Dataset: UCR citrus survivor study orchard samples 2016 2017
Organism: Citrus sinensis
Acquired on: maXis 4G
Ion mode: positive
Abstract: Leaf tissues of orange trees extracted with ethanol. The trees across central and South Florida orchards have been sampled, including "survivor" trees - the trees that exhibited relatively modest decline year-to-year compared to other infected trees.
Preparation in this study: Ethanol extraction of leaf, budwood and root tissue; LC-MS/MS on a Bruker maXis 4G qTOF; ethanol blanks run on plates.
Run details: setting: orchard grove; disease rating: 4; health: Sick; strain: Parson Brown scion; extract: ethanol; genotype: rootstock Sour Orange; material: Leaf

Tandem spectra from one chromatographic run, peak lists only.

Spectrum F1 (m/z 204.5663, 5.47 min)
       MZ        RA
-------------------
  119.087      0.45
  133.044      0.38
  152.032      0.37
  155.076      0.43
  160.018      1.00
  161.038      0.87
  185.064      0.43
  191.047      0.62
  192.040      0.67
  193.052      0.52

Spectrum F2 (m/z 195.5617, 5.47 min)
       MZ        RA
-------------------
  133.042      0.07
  152.029      0.10
  156.962      0.06
  161.037      1.00
  170.043      0.98
  173.052      0.08
  179.049      0.35
  182.053      0.09
  184.061      0.06
  193.057      0.69

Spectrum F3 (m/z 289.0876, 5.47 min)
       MZ        RA
-------------------
  175.041      0.07
  183.081      0.06
  187.040      0.08
  229.087      0.23
  248.061      0.08
  251.072      0.14
  257.068      0.14
  266.074      0.84
  275.076      1.00
  287.084      0.08

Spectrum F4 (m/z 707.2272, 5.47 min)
       MZ        RA
-------------------
  251.069      1.00
  252.072      0.14
  266.073      0.03
  269.078      0.36
  275.074      0.04
  292.094      0.03
  371.105      0.07
  476.143      0.09
  479.150      0.35
  480.152      0.08

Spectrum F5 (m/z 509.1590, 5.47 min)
       MZ        RA
-------------------
  229.087      0.04
  251.067      0.24
  266.077      0.05
  269.078      0.13
  281.036      0.07
  281.078      1.00
  282.084      0.13
  283.084      0.04
  299.056      0.04
  299.089      0.26

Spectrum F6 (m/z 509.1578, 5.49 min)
       MZ        RA
-------------------
  251.065      0.37
  252.072      0.08
  269.078      0.10
  270.085      0.08
  281.078      1.00
  282.086      0.08
  299.092      0.14
  300.094      0.10
  443.151      0.07
  460.497      0.06

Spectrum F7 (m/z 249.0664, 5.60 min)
       MZ        RA
-------------------
  119.047      0.43
  170.998      0.49
  180.012      0.47
  188.023      0.81
  190.021      0.41
  226.048      1.00
  229.028      0.99
  230.027      0.60
  230.049      0.48
  238.069      0.62

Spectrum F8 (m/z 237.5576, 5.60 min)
       MZ        RA
-------------------
   99.062      0.28
  165.989      0.29
  188.024      0.64
  197.030      0.58
  215.033      0.29
  219.037      0.38
  226.047      0.83
  230.047      0.58
  231.930      0.30
  235.054      1.00

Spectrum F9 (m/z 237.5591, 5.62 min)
       MZ        RA
-------------------
  138.006      0.45
  187.030      0.48
  191.058      0.43
  202.036      0.67
  206.034      0.77
  219.037      0.89
  219.185      0.47
  227.012      0.44
  234.049      1.00
  234.280      0.45

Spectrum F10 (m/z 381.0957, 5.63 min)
       MZ        RA
-------------------
  214.037      0.04
  270.916      0.05
  297.130      0.04
  302.238      0.05
  344.994      0.04
  347.031      0.08
  353.188      0.05
  361.103      0.05
  369.034      0.04
  381.100      1.00

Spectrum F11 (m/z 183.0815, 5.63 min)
       MZ        RA
-------------------
   97.968      0.05
  105.035      0.35
  131.974      0.08
  133.979      0.05
  159.970      0.14
  161.034      0.06
  170.040      0.30
  170.963      0.06
  173.040      0.05
  183.083      1.00

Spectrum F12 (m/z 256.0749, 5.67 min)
       MZ        RA
-------------------
  174.030      0.38
  177.069      0.32
  201.061      0.34
  227.067      0.46
  229.050      1.00
  234.936      0.34
  234.957      0.34
  236.028      0.46
  238.068      0.38
  252.952      0.42

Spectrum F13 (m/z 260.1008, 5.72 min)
       MZ        RA
-------------------
  189.053      0.65
  202.024      0.18
  205.051      0.65
  217.051      0.40
  227.071      0.19
  229.052      1.00
  230.055      0.31
  243.100      0.17
  244.076      0.16
  260.102      0.97

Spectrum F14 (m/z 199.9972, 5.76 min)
       MZ        RA
-------------------
   97.993      0.45
  125.001      0.55
  175.973      0.44
  176.016      1.00
  176.044      0.94
  176.980      0.99
  185.049      0.61
  193.994      0.36
  194.051      0.63
  195.061      0.34

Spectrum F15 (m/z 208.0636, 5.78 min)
       MZ        RA
-------------------
   84.956      0.59
  125.986      1.00
  168.931      0.41
  170.098      0.39
  177.055      0.39
  184.978      0.56
  185.035      0.39
  194.052      0.47
  197.096      0.62
  208.064      0.41

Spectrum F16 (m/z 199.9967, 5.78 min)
       MZ        RA
-------------------
  147.071      0.20
  158.968      0.38
  160.025      0.22
  176.038      0.49
  176.983      0.40
  177.052      0.23
  185.049      1.00
  194.057      0.25
  197.057      0.40
  199.995      0.62

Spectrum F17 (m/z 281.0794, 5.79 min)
       MZ        RA
-------------------
   97.995      0.03
  185.940      0.03
  193.947      0.03
  198.064      0.02
  211.957      0.02
  229.047      0.03
  252.970      0.03
  258.014      0.02
  261.181      0.02
  281.081      1.00

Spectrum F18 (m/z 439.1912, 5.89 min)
       MZ        RA
-------------------
  109.034      0.06
  219.058      0.06
  237.058      0.07
  277.140      0.12
  329.380      0.09
  358.161      0.19
  380.892      0.09
  437.201      0.07
  437.278      0.06
  439.192      1.00

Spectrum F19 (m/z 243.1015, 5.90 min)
       MZ        RA
-------------------
  117.072      0.06
  131.050      0.16
  131.887      0.07
  159.035      0.06
  181.985      0.06
  187.037      0.12
  189.056      0.34
  201.050      0.18
  217.089      0.07
  243.104      1.00

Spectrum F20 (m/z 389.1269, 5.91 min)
       MZ        RA
-------------------
  264.075      0.08
  310.087      0.08
  313.070      0.12
  331.081      0.10
  350.877      0.08
  356.084      0.15
  359.076      0.12
  373.081      0.09
  374.101      0.10
  389.125      1.00

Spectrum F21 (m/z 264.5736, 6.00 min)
       MZ        RA
-------------------
  226.035      1.00
  232.057      0.24
  234.044      0.31
  235.037      0.82
  237.025      0.30
  241.031      0.18
  241.060      0.18
  250.054      0.32
  253.075      0.27
  262.063      0.27

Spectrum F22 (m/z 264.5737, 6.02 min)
       MZ        RA
-------------------
  165.053      0.49
  170.043      0.52
  180.012      0.68
  195.057      0.57
  234.057      0.57
  235.035      0.94
  241.059      0.69
  245.054      0.52
  253.065      1.00
  254.057      0.57

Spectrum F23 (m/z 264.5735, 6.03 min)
       MZ        RA
-------------------
  162.065      0.38
  185.028      0.35
  187.016      0.32
  210.171      0.36
  217.027      0.54
  226.040      0.35
  226.062      0.31
  235.041      1.00
  244.031      0.55
  253.060      0.56

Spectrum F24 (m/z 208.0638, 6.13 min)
       MZ        RA
-------------------
   84.958      0.16
  125.987      0.22
  143.997      0.16
  167.040      0.12
  175.024      0.12
  176.044      1.00
  185.049      0.36
  187.038      0.12
  194.050      0.24
  208.062      0.15

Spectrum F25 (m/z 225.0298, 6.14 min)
       MZ        RA
-------------------
  141.014      1.00
  166.021      0.10
  168.049      0.11
  178.061      0.12
  200.982      0.14
  202.015      0.75
  203.098      0.12
  211.019      0.87
  214.019      0.19
  217.027      0.12

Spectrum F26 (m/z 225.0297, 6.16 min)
       MZ        RA
-------------------
  128.008      0.07
  141.016      1.00
  193.011      0.09
  202.016      0.38
  203.011      0.11
  210.994      0.07
  211.020      0.72
  212.020      0.29
  214.022      0.22
  223.035      0.08

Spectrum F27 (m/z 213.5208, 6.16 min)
       MZ        RA
-------------------
   92.938      0.11
  141.014      0.86
  143.995      0.08
  148.034      0.09
  149.943      0.10
  161.040      0.08
  202.013      0.61
  209.904      0.08
  211.019      1.00
  212.017      0.16

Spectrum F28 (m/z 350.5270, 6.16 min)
       MZ        RA
-------------------
  140.032      0.13
  141.015      0.20
  195.026      1.00
  214.000      0.13
  232.010      0.15
  339.019      0.63
  340.018      0.55
  341.019      0.14
  348.026      0.44
  349.020      0.25

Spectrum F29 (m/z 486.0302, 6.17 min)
       MZ        RA
-------------------
  140.032      0.36
  141.012      0.21
  195.027      1.00
  213.999      0.26
  232.010      0.30
  339.015      0.52
  340.019      0.29
  348.026      0.52
  349.022      0.43
  486.026      0.97

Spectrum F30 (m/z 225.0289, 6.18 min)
       MZ        RA
-------------------
  141.015      1.00
  202.012      0.49
  203.014      0.18
  211.017      0.54
  212.016      0.39
  213.081      0.12
  214.024      0.30
  215.021      0.14
  223.027      0.21
  225.027      0.12
